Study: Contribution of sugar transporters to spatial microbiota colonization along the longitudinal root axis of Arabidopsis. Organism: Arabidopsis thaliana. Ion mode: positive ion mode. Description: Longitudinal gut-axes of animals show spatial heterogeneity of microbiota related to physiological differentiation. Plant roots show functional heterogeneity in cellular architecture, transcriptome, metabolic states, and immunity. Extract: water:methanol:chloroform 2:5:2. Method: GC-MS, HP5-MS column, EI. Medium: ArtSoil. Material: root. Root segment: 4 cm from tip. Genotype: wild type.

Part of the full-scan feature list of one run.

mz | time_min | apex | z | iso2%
222.080 | 24.49 | 2.8e3 | - | -
269.034 | 24.49 | 2.3e3 | - | -
430.080 | 24.50 | 6.7e3 | - | -
431.078 | 24.50 | 4.6e3 | - | -
255.012 | 24.50 | 3.7e3 | - | -
403.033 | 24.50 | 2.9e3 | - | -
329.023 | 24.51 | 2.9e3 | - | -
329.026 | 24.53 | 2.8e3 | - | -
343.026 | 24.56 | 3.6e3 | - | -
328.028 | 24.56 | 2.9e3 | - | -
217.094 | 24.57 | 5.7e3 | - | -
269.037 | 24.60 | 2.2e3 | - | -
131.033 | 24.63 | 4.7e3 | - | -
191.085 | 24.63 | 4.1e3 | - | -
147.170 | 24.63 | 2.4e3 | - | -
329.025 | 24.63 | 2.8e3 | - | -
189.070 | 24.63 | 2.5e3 | - | -
684.253 | 24.63 | 2.2e3 | 1 | 32
361.159 | 24.64 | 1.8e4 | 1 | 16
217.091 | 24.64 | 1.5e4 | - | -
450.200 | 24.64 | 1.0e4 | 1 | 25
169.064 | 24.64 | 7.0e3 | - | -
243.116 | 24.64 | 5.8e3 | 1 | -
271.110 | 24.64 | 5.2e3 | 1 | -
218.094 | 24.64 | 4.0e3 | - | -
129.034 | 24.64 | 3.3e3 | - | -
117.034 | 24.64 | 3.0e3 | - | -
189.067 | 24.64 | 2.4e3 | - | -
204.093 | 24.64 | 3.8e3 | - | -
232.086 | 24.64 | 2.9e3 | - | -
331.141 | 24.64 | 2.4e3 | 1 | -
103.054 | 24.64 | 3.2e3 | - | -
162.967 | 24.65 | 2.5e3 | - | -
327.018 | 24.66 | 8.5e3 | - | -
195.048 | 24.66 | 2.2e3 | - | -
129.068 | 24.67 | 2.6e3 | - | -
315.024 | 24.67 | 2.3e3 | - | -
255.010 | 24.68 | 3.2e3 | - | -
331.056 | 24.69 | 5.7e3 | - | -
328.020 | 24.69 | 2.9e3 | - | -
328.024 | 24.69 | 3.1e3 | - | -
269.034 | 24.71 | 2.7e3 | - | -
406.073 | 24.71 | 2.6e3 | - | -
195.049 | 24.72 | 2.3e3 | - | -
343.022 | 24.73 | 3.2e3 | - | -
129.064 | 24.74 | 2.4e3 | - | -
255.012 | 24.74 | 3.1e3 | - | -
221.076 | 24.74 | 3.4e3 | - | -
236.081 | 24.75 | 4.6e3 | - | -
179.084 | 24.75 | 4.5e3 | - | -
488.357 | 24.75 | 5.9e3 | 1 | 13
219.080 | 24.75 | 4.1e3 | - | -
238.095 | 24.75 | 3.5e3 | - | -
192.090 | 24.75 | 2.7e3 | - | -
192.991 | 24.76 | 3.9e3 | - | -
356.062 | 24.77 | 3.1e3 | - | -
255.010 | 24.77 | 3.4e3 | - | -
327.019 | 24.79 | 9.0e3 | - | -
328.017 | 24.79 | 2.9e3 | - | -
356.060 | 24.81 | 2.9e3 | - | -
254.010 | 24.82 | 4.7e3 | - | -
255.011 | 24.82 | 3.4e3 | - | -
156.003 | 24.85 | 3.4e3 | - | -
403.036 | 24.87 | 2.3e3 | - | -
328.019 | 24.88 | 3.0e3 | - | -
328.025 | 24.91 | 3.1e3 | - | -
269.035 | 24.92 | 2.4e3 | - | -
329.024 | 24.94 | 3.0e3 | - | -
267.000 | 24.95 | 5.5e3 | - | -
397.372 | 24.95 | 3.4e3 | 1 | -
204.094 | 24.98 | 6.9e3 | - | -
328.022 | 24.98 | 3.0e3 | - | -
269.035 | 24.99 | 2.5e3 | - | -
195.051 | 24.99 | 2.3e3 | - | -
356.062 | 25.01 | 2.5e3 | - | -
327.019 | 25.02 | 8.7e3 | - | -
95.083 | 25.02 | 2.4e3 | - | -
430.079 | 25.03 | 3.1e3 | - | -
67.052 | 25.03 | 2.8e3 | - | -
385.302 | 25.04 | 3.0e3 | - | -
81.067 | 25.05 | 2.6e3 | - | -
129.069 | 25.05 | 6.5e3 | - | -
328.021 | 25.06 | 2.9e3 | - | -
403.032 | 25.06 | 2.7e3 | - | -
255.009 | 25.09 | 3.2e3 | - | -
269.033 | 25.09 | 2.3e3 | - | -
356.061 | 25.09 | 2.6e3 | - | -
192.990 | 25.10 | 4.2e3 | - | -
343.031 | 25.10 | 3.0e3 | - | -
191.998 | 25.11 | 2.4e3 | - | -
343.024 | 25.12 | 3.3e3 | - | -
269.033 | 25.15 | 2.2e3 | - | -
269.038 | 25.17 | 2.3e3 | - | -
403.036 | 25.18 | 2.6e3 | - | -
217.089 | 25.22 | 3.7e3 | - | -
217.094 | 25.22 | 3.8e3 | - | -
328.026 | 25.23 | 3.1e3 | - | -
324.982 | 25.24 | 4.1e3 | 1 | -
269.036 | 25.25 | 2.4e3 | - | -
328.023 | 25.25 | 2.7e3 | - | -
195.053 | 25.26 | 2.3e3 | - | -
217.091 | 25.26 | 3.5e3 | - | -
329.024 | 25.28 | 2.7e3 | - | -
328.027 | 25.28 | 3.0e3 | - | -
129.068 | 25.29 | 2.6e3 | - | -
192.993 | 25.29 | 3.7e3 | - | -
192.992 | 25.33 | 4.1e3 | - | -
327.022 | 25.34 | 8.7e3 | - | -
343.027 | 25.37 | 3.5e3 | - | -
632.454 | 25.37 | 2.4e3 | - | -
324.982 | 25.39 | 4.0e3 | - | -
415.031 | 25.41 | 2.8e3 | - | -
415.034 | 25.42 | 2.7e3 | - | -
403.036 | 25.48 | 2.6e3 | - | -
329.028 | 25.49 | 2.8e3 | - | -
269.032 | 25.50 | 2.3e3 | - | -
217.093 | 25.51 | 3.2e3 | - | -
248.984 | 25.52 | 4.6e3 | - | -
192.990 | 25.53 | 4.1e3 | - | -
195.050 | 25.53 | 2.3e3 | - | -
328.020 | 25.53 | 2.9e3 | - | -
191.998 | 25.56 | 2.3e3 | - | -
217.088 | 25.57 | 2.9e3 | - | -
415.029 | 25.59 | 3.1e3 | - | -
327.019 | 25.59 | 9.5e3 | - | -
324.982 | 25.60 | 4.2e3 | - | -
221.080 | 25.61 | 8.1e3 | - | -
217.093 | 25.61 | 3.2e3 | - | -
356.064 | 25.62 | 4.4e3 | - | -
503.098 | 25.62 | 4.4e3 | 1 | 37
343.027 | 25.62 | 3.7e3 | - | -
357.061 | 25.62 | 3.4e3 | - | -
267.002 | 25.62 | 6.1e3 | - | -
192.990 | 25.63 | 4.3e3 | - | -
357.065 | 25.63 | 3.0e3 | - | -
118.998 | 25.63 | 2.6e3 | - | -
327.021 | 25.65 | 8.5e3 | - | -
162.967 | 25.66 | 2.5e3 | - | -
328.025 | 25.66 | 3.4e3 | - | -
329.028 | 25.66 | 2.9e3 | - | -
269.035 | 25.66 | 2.5e3 | - | -
662.436 | 25.68 | 6.3e3 | - | -
324.986 | 25.69 | 3.7e3 | - | -
192.993 | 25.69 | 3.8e3 | - | -
663.438 | 25.69 | 3.1e3 | 1 | -
647.413 | 25.70 | 1.2e4 | 1 | 12
316.195 | 25.70 | 5.6e3 | - | -
327.024 | 25.70 | 9.0e3 | - | -
269.037 | 25.71 | 2.4e3 | - | -
415.036 | 25.71 | 2.7e3 | - | -
118.996 | 25.71 | 3.0e3 | - | -
329.024 | 25.76 | 2.5e3 | - | -
329.029 | 25.77 | 2.9e3 | - | -
118.996 | 25.77 | 3.0e3 | - | -
217.090 | 25.77 | 2.9e3 | - | -
328.023 | 25.78 | 3.2e3 | - | -
192.992 | 25.80 | 3.6e3 | - | -
217.094 | 25.80 | 2.8e3 | - | -
269.034 | 25.82 | 2.4e3 | - | -
255.012 | 25.84 | 3.4e3 | - | -
192.994 | 25.87 | 3.6e3 | - | -
217.091 | 25.88 | 2.9e3 | - | -
221.080 | 25.91 | 2.3e3 | 1 | -
195.052 | 25.97 | 2.3e3 | - | -
